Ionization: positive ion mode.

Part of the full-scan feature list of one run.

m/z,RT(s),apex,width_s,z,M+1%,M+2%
291.964,6,3.8e3,7,-,-,-
275.987,7,3.8e3,2,-,-,-
308.957,7,3.9e3,15,-,-,-
204.045,8,4.1e3,9,-,-,-
230.893,8,3.8e3,5,-,-,-
255.000,9,4.6e3,5,-,-,-
291.968,9,4.0e3,8,-,-,-
218.154,10,1.2e4,8,-,-,-
271.916,11,4.1e3,4,-,-,-
232.927,11,7.0e3,3,-,-,-
231.910,13,4.3e3,5,-,-,-
316.054,13,4.5e3,7,-,-,-
112.978,15,4.4e3,16,-,-,-
232.930,15,8.1e3,5,-,-,-
239.966,15,4.1e3,3,-,-,-
305.151,16,4.6e4,2,1,10,32
259.143,16,3.1e4,1,-,-,-
139.987,16,2.2e4,2,-,-,-
301.115,16,1.8e4,1,-,-,-
303.114,16,1.4e4,1,-,-,-
322.142,16,1.3e4,2,-,-,-
261.140,16,1.0e4,2,-,-,-
140.999,16,7.9e3,8,-,-,-
299.116,16,7.6e3,1,-,-,-
98.962,16,5.4e3,2,-,-,-
324.137,16,4.7e3,2,-,-,-
265.146,16,3.4e4,2,1,11,41
293.122,16,5.0e3,3,1,15,-
230.889,16,4.4e3,3,-,-,-
129.139,17,5.6e4,3,1,7,-
112.113,17,3.6e4,3,1,7,-
146.167,17,3.9e4,2,-,-,-
215.225,18,5.7e3,2,-,-,-
369.684,18,5.1e3,2,2,41,-
257.979,18,3.8e4,2,-,-,-
223.990,18,2.1e4,2,-,-,-
198.941,18,1.2e4,2,-,-,-
186.037,18,5.9e3,2,-,-,-
126.998,18,4.1e3,1,-,-,-
301.040,18,3.9e4,1,-,-,-
95.060,18,3.1e4,2,1,6,-
126.102,18,2.9e4,2,-,-,-
129.021,18,2.9e4,1,-,-,-
169.046,18,2.7e4,1,-,-,-
141.052,18,2.4e4,2,-,-,-
146.030,18,2.1e4,2,-,-,-
151.036,18,1.6e4,2,1,15,16
82.014,18,1.5e4,2,1,12,-
239.969,18,1.4e4,2,-,-,-
262.010,18,1.3e4,2,-,-,-
302.040,18,1.1e4,1,-,-,-
303.035,18,1.0e4,1,1,19,-
225.991,18,9.6e3,1,-,-,-
100.548,18,7.9e3,2,-,-,-
341.103,18,6.7e3,2,-,-,-
245.234,18,6.7e3,2,1,16,-
216.953,18,5.0e3,2,-,-,-
323.093,18,4.7e3,2,-,-,-
245.000,18,4.3e3,1,-,-,-
171.045,18,4.2e3,2,-,-,-
168.567,18,3.8e3,2,-,-,-
109.077,19,3.8e4,2,-,-,-
342.102,19,7.4e3,1,-,-,-
147.113,19,5.1e4,1,-,-,-
84.081,19,2.0e4,1,-,-,-
325.163,19,7.1e3,1,-,-,-
191.078,19,4.3e4,2,1,6,-
420.972,19,3.1e4,1,-,-,-
404.997,19,2.8e4,1,-,-,-
304.897,19,2.2e4,1,-,-,-
459.105,19,2.0e4,1,-,-,-
505.101,19,1.4e4,1,-,-,-
436.951,19,1.2e4,2,-,-,-
321.036,19,8.4e3,1,-,-,-
422.972,19,5.9e3,2,-,-,-
343.029,20,4.4e4,1,-,-,-
320.872,20,3.7e4,1,-,-,-
594.917,20,3.4e4,1,-,-,-
578.942,20,3.2e4,1,-,-,-
510.955,20,2.8e4,1,-,-,-
336.847,20,2.8e4,2,-,-,-
225.026,20,2.5e4,1,-,-,-
291.016,20,1.9e4,2,-,-,-
526.929,20,1.8e4,1,-,-,-
562.969,20,1.6e4,1,-,-,-
494.982,20,1.5e4,1,-,-,-
189.161,20,1.3e4,2,-,-,-
376.975,20,1.1e4,2,-,-,-
188.176,20,1.1e4,2,-,-,-
442.966,20,1.0e4,1,-,-,-
361.002,20,1.0e4,1,-,-,-
472.824,20,9.2e3,1,-,-,-
322.869,20,8.0e3,1,-,-,-
475.078,20,7.6e3,1,-,-,-
209.049,20,6.9e3,1,-,-,-
646.929,20,6.8e3,1,-,-,-
200.042,20,6.7e3,2,-,-,-
327.056,20,6.7e3,1,-,-,-
612.891,20,6.2e3,1,-,-,-
540.813,20,5.9e3,1,-,-,-
338.846,20,5.7e3,2,-,-,-
391.117,20,5.3e3,1,-,-,-
524.837,20,4.5e3,1,-,-,-
178.059,20,4.5e3,2,-,-,-
608.800,20,4.3e3,1,-,-,-
388.858,20,4.2e3,1,-,-,-
231.991,20,4.4e4,2,-,-,-
216.017,20,3.4e4,1,-,-,-
442.801,20,3.3e4,1,3,53,-
562.804,20,3.3e4,1,-,-,-
208.886,20,2.9e4,1,-,-,-
394.878,20,2.6e4,1,-,-,-
358.836,20,2.5e4,1,-,-,-
578.780,20,2.4e4,1,-,-,-
496.813,20,2.4e4,1,-,-,-
512.788,20,2.3e4,1,-,-,-
342.865,20,2.2e4,1,-,-,-
646.764,20,2.2e4,1,-,-,-
462.866,20,2.2e4,1,-,-,-
242.929,20,2.2e4,1,-,-,-
292.849,20,1.9e4,1,-,-,-
546.830,20,1.7e4,1,-,-,-
428.826,20,1.7e4,1,-,-,-
387.009,20,1.7e4,1,-,-,-
124.922,20,1.5e4,1,-,-,-
402.982,20,1.4e4,1,-,-,-
662.738,20,1.3e4,1,-,-,-
730.729,20,1.2e4,1,-,-,-
390.951,20,1.2e4,1,-,-,-
260.899,20,1.0e4,1,-,-,-
444.798,20,9.8e3,1,-,-,-
594.749,20,9.7e3,1,-,-,-
528.763,20,8.6e3,1,-,-,-
367.964,20,7.2e3,1,-,-,-
326.888,20,6.4e3,1,-,-,-
319.020,20,6.0e3,1,-,-,-
530.857,20,5.5e3,1,-,-,-
106.950,20,4.5e3,1,-,-,-
239.921,20,5.1e4,1,-,-,-
197.101,20,6.2e3,2,-,-,-
323.886,20,4.0e3,2,-,-,-
179.092,20,3.8e3,2,-,-,-
181.962,21,3.2e4,1,-,-,-
212.853,21,2.8e4,1,-,-,-
196.879,21,2.2e4,2,-,-,-
213.077,21,2.1e4,2,-,-,-
203.932,21,1.8e4,2,-,-,-
217.940,21,7.5e3,2,-,-,-
364.909,21,4.6e4,2,1,9,27
280.095,21,1.1e4,1,-,-,-
180.904,21,7.3e3,1,-,-,-
359.851,21,3.9e3,1,-,-,-
206.057,21,4.2e4,2,-,-,-
156.078,21,3.6e4,2,-,-,-
332.960,21,2.8e4,2,-,-,-
158.092,21,2.7e4,1,-,-,-
110.071,21,2.5e4,2,-,-,-
185.961,21,2.3e4,2,-,-,-
358.189,21,1.8e4,1,-,-,-
137.071,21,1.7e4,2,-,-,-
369.030,21,1.6e4,2,-,-,-
169.986,21,1.6e4,2,-,-,-
511.912,21,1.5e4,1,-,-,-
385.005,21,1.0e4,1,-,-,-
189.137,21,9.8e3,1,-,-,-
162.956,21,9.7e3,1,-,-,-
321.895,21,8.5e3,2,-,-,-
170.093,21,7.6e3,1,-,-,-
374.101,21,7.2e3,1,-,-,-
353.054,21,7.0e3,1,-,-,-
399.147,21,6.4e3,1,1,28,-
169.058,21,5.2e3,1,-,-,-
514.342,21,5.0e3,1,-,-,-
157.109,21,4.8e3,2,-,-,-
334.955,21,4.3e3,1,-,-,-
615.895,21,4.0e3,2,-,-,-
348.935,22,4.1e4,2,1,8,22
495.934,22,2.1e4,2,1,11,25
147.076,22,1.1e4,1,-,-,-
479.961,22,1.1e4,1,-,-,-
320.978,22,8.7e3,3,-,-,-
430.010,22,8.4e3,1,-,-,-
124.999,22,8.1e3,1,-,-,-
414.005,22,7.9e3,2,-,-,-
417.248,22,7.5e3,1,-,-,-
336.952,22,7.1e3,3,-,-,-
483.951,22,6.0e3,2,-,-,-
304.163,22,5.6e3,2,-,-,-
468.890,22,5.5e3,2,-,-,-
420.017,22,4.7e3,1,-,-,-
288.989,22,4.1e3,2,-,-,-
331.199,22,3.9e3,1,-,-,-
489.120,22,3.3e4,2,1,14,-
159.076,22,2.6e4,2,-,-,-
283.020,22,2.3e4,3,-,-,-
298.997,22,2.3e4,2,-,-,-
126.022,22,2.2e4,2,-,-,-
84.044,22,1.9e4,2,-,-,-
511.100,22,1.3e4,2,1,29,-
219.050,22,1.1e4,2,-,-,-
